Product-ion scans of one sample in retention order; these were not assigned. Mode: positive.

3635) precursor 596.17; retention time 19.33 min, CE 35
#peak_mz | norm. int.
287.08 | 0.47
288.09 | 0.31
432.97 | 0.80
433.99 | 1.00
449.26 | 0.04
450.20 | 0.03
578.15 | 0.02

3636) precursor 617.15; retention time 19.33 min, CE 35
#peak_mz | norm. int.
471.05 | 1.00

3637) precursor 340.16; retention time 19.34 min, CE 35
#peak_mz | norm. int.
105.22 | 0.05
127.21 | 0.04
230.94 | 0.39
248.26 | 0.05
249.09 | 0.13
266.05 | 0.02
287.00 | 0.21
304.08 | 0.15
304.84 | 1.00

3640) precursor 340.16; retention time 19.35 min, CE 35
#peak_mz | norm. int.
105.23 | 0.05
127.19 | 0.04
230.95 | 0.38
248.25 | 0.03
249.00 | 0.12
287.01 | 0.22
304.78 | 1.00

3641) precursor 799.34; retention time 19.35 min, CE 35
#peak_mz | norm. int.
305.22 | 0.03
315.20 | 1.00
601.12 | 0.09
619.03 | 0.67

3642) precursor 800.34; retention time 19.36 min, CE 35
#peak_mz | norm. int.
305.20 | 0.03
315.15 | 1.00
316.17 | 0.56
317.17 | 0.02
601.09 | 0.05
602.09 | 0.11
619.07 | 0.39
620.05 | 0.70

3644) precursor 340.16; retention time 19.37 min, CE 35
#peak_mz | norm. int.
105.23 | 0.05
127.17 | 0.07
230.99 | 0.51
248.14 | 0.03
249.02 | 0.19
266.01 | 0.03
286.93 | 0.28
304.32 | 0.32
305.03 | 1.00

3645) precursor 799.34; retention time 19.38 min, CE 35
#peak_mz | norm. int.
305.11 | 0.02
315.14 | 1.00
317.29 | 0.02
601.13 | 0.08
619.06 | 0.65

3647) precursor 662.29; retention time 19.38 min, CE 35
#peak_mz | norm. int.
230.20 | 0.11
302.20 | 0.13
371.16 | 0.24
403.94 | 0.23
415.28 | 0.12
425.91 | 0.13
428.24 | 0.12
458.01 | 0.08
482.32 | 0.52
483.03 | 0.13
500.25 | 1.00
538.30 | 0.16
546.28 | 0.29
571.57 | 0.15
576.36 | 0.29
618.23 | 0.73
634.38 | 0.23
644.20 | 0.61

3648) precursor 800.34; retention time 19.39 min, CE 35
#peak_mz | norm. int.
305.15 | 0.02
315.15 | 1.00
316.17 | 0.13
601.19 | 0.09
619.06 | 0.75
620.09 | 0.18

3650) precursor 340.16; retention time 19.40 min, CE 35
#peak_mz | norm. int.
105.23 | 0.05
127.09 | 0.05
230.91 | 0.43
248.93 | 0.21
266.08 | 0.03
286.98 | 0.27
304.25 | 0.24
304.90 | 1.00

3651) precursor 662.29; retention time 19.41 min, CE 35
#peak_mz | norm. int.
332.03 | 0.12
427.28 | 0.12
451.15 | 0.12
461.10 | 0.13
482.23 | 0.34
499.51 | 0.11
546.13 | 0.31
589.12 | 0.43
600.29 | 0.24
617.22 | 0.24
617.98 | 0.50
626.32 | 0.14
627.03 | 0.17
627.78 | 0.36
644.41 | 1.00
645.43 | 0.32
653.78 | 0.22
662.05 | 0.22

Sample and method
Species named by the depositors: Arabidopsis thaliana
Acquired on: LTQ-FT (Thermo Fisher Scientific)
This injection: tissue: leaf; genotype: wild-type; isolate: KDRI2022_SE20_AT0001; organism: Arabidopsis thaliana
Project: Arabidopsis thaliana leaf metabolite analysis for a software test
